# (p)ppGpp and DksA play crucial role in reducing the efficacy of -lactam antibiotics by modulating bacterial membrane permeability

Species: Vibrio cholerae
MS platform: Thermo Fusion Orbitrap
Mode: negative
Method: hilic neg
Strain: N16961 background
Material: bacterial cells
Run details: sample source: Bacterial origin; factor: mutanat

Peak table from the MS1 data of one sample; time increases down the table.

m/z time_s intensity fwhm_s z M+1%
272.8745 322 6.5e3 43 - -
110.0358 322 5.7e3 41 - -
448.6198 322 5.4e3 21 - -
185.0455 324 4.1e4 9 - -
141.0556 324 3.4e4 9 - -
328.1073 324 9.8e3 11 - -
316.7283 324 8.7e3 46 - -
346.7885 324 6.8e3 7 - -
253.0930 324 6.0e3 12 - -
402.1175 324 5.0e3 9 - -
97.0657 326 2.2e4 9 - -
145.0505 326 2.2e4 11 - -
244.0675 326 1.3e4 11 - -
282.8089 326 1.0e4 41 - -
204.0336 326 8.2e3 7 - -
134.9255 326 6.4e3 16 - -
354.7443 326 5.3e3 25 - -
420.2507 326 5.3e3 59 - -
224.8242 326 5.3e3 12 - -
435.2698 326 5.0e3 16 - -
470.6093 326 4.9e3 16 - -
187.1088 327 1.2e4 11 - -
280.8117 327 8.7e3 43 - -
290.8406 327 8.2e3 30 - -
188.9717 327 7.5e3 30 - -
113.0606 327 5.5e3 71 - -
316.8824 327 5.3e3 12 - -
416.8475 327 5.2e3 34 - -
146.0821 329 4.4e4 11 - -
500.6579 329 1.9e4 12 2 48
237.0915 329 1.8e4 9 - -
314.8850 329 1.2e4 36 - -
477.1728 329 1.1e4 9 - -
326.1100 329 8.2e3 14 - -
200.0331 329 8.0e3 9 - -
304.8564 329 7.5e3 43 - -
499.6500 329 6.9e3 29 - -
136.8629 329 6.9e3 21 - -
170.9111 329 6.6e3 37 - -
261.9788 329 6.3e3 11 - -
216.9079 329 5.5e3 34 - -
459.2028 329 4.9e3 34 - -
202.9874 331 5.3e4 50 - -
242.0519 331 3.7e4 14 - -
113.0243 331 3.6e4 16 - -
161.0454 331 3.6e4 18 - -
958.5185 331 3.3e4 14 2 95
143.0348 331 3.1e4 16 - -
232.9755 331 2.3e4 59 - -
214.0488 331 2.0e4 12 - -
299.0111 331 1.5e4 7 - -
296.1353 331 1.3e4 7 - -
190.0043 331 1.3e4 11 - -
187.0098 331 1.1e4 53 - -
372.9438 331 9.6e3 7 - -
356.7415 331 8.2e3 30 - -
191.0561 331 7.7e3 39 - -
306.8535 331 6.8e3 32 - -
198.0747 331 5.3e3 9 - -
359.1197 331 5.2e3 11 - -
115.0763 333 4.7e4 32 - -
239.0773 333 2.6e4 16 - -
278.0438 333 1.8e4 11 - -
225.0617 333 1.6e4 16 - -
360.1302 333 1.4e4 9 - -
924.4872 333 1.2e4 16 2 123
403.8617 333 9.4e3 9 - -
923.0001 333 9.0e3 12 2 101
364.8954 333 6.2e3 7 - -
238.0254 333 5.9e3 9 - -
218.0225 333 5.4e3 11 - -
188.9362 334 4.3e4 7 - -
253.9993 334 3.4e4 9 - -
201.8021 334 2.7e4 50 - -
131.0348 334 2.2e4 14 - -
172.9622 334 1.7e4 7 - -
190.0370 334 1.6e4 14 - -
255.9965 334 1.5e4 7 - -
193.8156 334 1.2e4 9 - -
213.1245 334 8.2e3 34 - -
327.9320 334 8.0e3 11 - -
509.6629 334 7.5e3 28 - -
264.0282 334 6.8e3 9 - -
329.9292 334 6.5e3 7 - -
151.0399 334 6.2e3 27 - -
166.8605 334 6.2e3 48 - -
102.0276 334 5.8e3 21 - -
415.2201 334 5.6e3 27 - -
244.1304 334 5.4e3 14 - -
137.8918 334 5.2e3 28 - -
155.0016 336 5.0e4 149 - -
279.0392 336 3.4e4 7 - -
267.0737 336 2.7e4 9 - -
212.9808 336 2.0e4 7 - -
542.7709 336 1.8e4 9 - -
163.0400 336 1.3e4 16 - -
470.8353 336 1.0e4 7 - -
258.0566 336 7.3e3 11 - -
378.9317 336 6.5e3 9 - -
136.8628 336 6.5e3 7 - -
524.8001 336 6.5e3 7 - -
219.8554 336 6.3e3 41 - -
343.0203 338 4.2e4 9 - -
320.9731 338 3.7e4 11 - -
392.9085 338 2.9e4 11 - -
394.9057 338 2.4e4 11 - -
468.8382 338 2.1e4 9 - -
466.8410 338 2.0e4 11 - -
303.0020 338 1.9e4 9 - -
236.9714 338 1.5e4 59 - -
327.0465 338 1.2e4 7 - -
490.8855 338 1.2e4 7 - -
452.8644 338 1.1e4 9 - -
376.9346 338 1.1e4 9 - -
440.9973 338 1.1e4 7 - -
450.8673 338 1.0e4 7 - -
152.9957 338 9.1e3 9 - -
526.7968 338 8.9e3 7 - -
396.9029 338 8.3e3 12 - -
616.7034 338 8.2e3 7 - -
492.8827 338 7.7e3 7 - -
99.0079 338 7.5e3 20 - -
124.0402 338 7.2e3 57 - -
345.9948 338 6.1e3 7 - -
600.7295 338 5.9e3 7 - -
618.7011 338 5.8e3 7 - -
108.0214 338 5.5e3 52 - -
201.0255 340 3.9e4 48 1 14
144.9732 340 3.0e4 55 - -
416.9529 340 1.8e4 7 - -
240.9524 340 8.2e3 39 - -
143.0210 340 6.3e3 48 - -
256.1556 340 5.7e3 7 - -
410.7109 340 5.4e3 20 - -
192.9586 342 2.3e4 41 - -
159.9652 342 8.1e3 25 - -
328.9007 342 6.8e3 32 - -
230.9235 342 6.7e3 30 - -
370.8514 342 5.7e3 43 - -
220.9960 342 5.7e3 44 - -
234.9759 343 3.8e4 53 - -
254.9680 343 1.5e4 32 - -
240.7982 343 1.2e4 48 - -
145.0141 343 1.2e4 12 - -
298.7569 343 1.0e4 43 - -
168.9141 343 9.8e3 46 - -
338.9294 343 8.4e3 21 - -
176.8433 343 7.7e3 27 - -
208.9347 343 5.5e3 14 - -
136.8628 343 5.5e3 9 - -
434.7552 343 5.4e3 20 - -
375.2485 343 5.4e3 25 - -
346.8070 343 5.3e3 34 - -
231.9786 343 4.9e3 21 - -
123.0086 343 4.9e3 48 - -
211.1340 343 4.8e3 30 - -
322.9555 343 4.8e3 9 - -
134.9432 345 3.0e4 44 - -
227.0329 345 1.9e4 32 - -
188.0564 345 1.8e4 5 - -
165.0405 345 1.5e4 34 - -
174.9924 345 1.4e4 34 - -
134.9255 345 1.1e4 18 - -
238.8011 345 1.1e4 20 - -
312.7338 345 1.1e4 48 - -
314.9803 345 1.1e4 28 - -
322.7441 345 1.0e4 21 - -
338.7755 345 9.3e3 20 - -
336.7782 345 8.9e3 20 - -
195.0510 345 8.1e3 23 - -
396.6768 345 7.9e3 14 - -
296.9189 345 7.7e3 23 - -
420.7213 345 7.5e3 16 - -
352.8619 345 7.2e3 16 - -
178.8429 345 7.1e3 23 - -
412.7082 345 6.8e3 43 - -
330.8146 345 6.6e3 18 - -
470.6093 345 6.6e3 18 - -
472.6068 345 6.0e3 18 - -
155.0462 345 5.6e3 16 - -
346.8461 345 5.5e3 16 - -
396.7341 345 5.5e3 16 - -
222.8271 345 5.4e3 16 - -
213.1497 345 5.0e3 53 - -
172.9579 345 4.8e3 18 - -
116.9723 347 4.7e4 21 - -
275.0541 347 2.4e4 12 - -
185.0455 347 1.8e4 7 - -
118.9694 347 1.6e4 34 - -
141.0556 347 1.3e4 11 - -
97.0657 347 1.3e4 7 - -
330.1672 347 1.2e4 16 - -
246.8143 347 1.1e4 21 - -
286.8901 347 9.8e3 21 - -
175.0724 347 9.6e3 7 - -
320.7469 347 8.3e3 20 - -
194.9556 347 8.2e3 46 - -
442.7685 347 8.0e3 18 - -
360.8227 347 8.0e3 20 - -
277.0513 347 7.9e3 11 - -
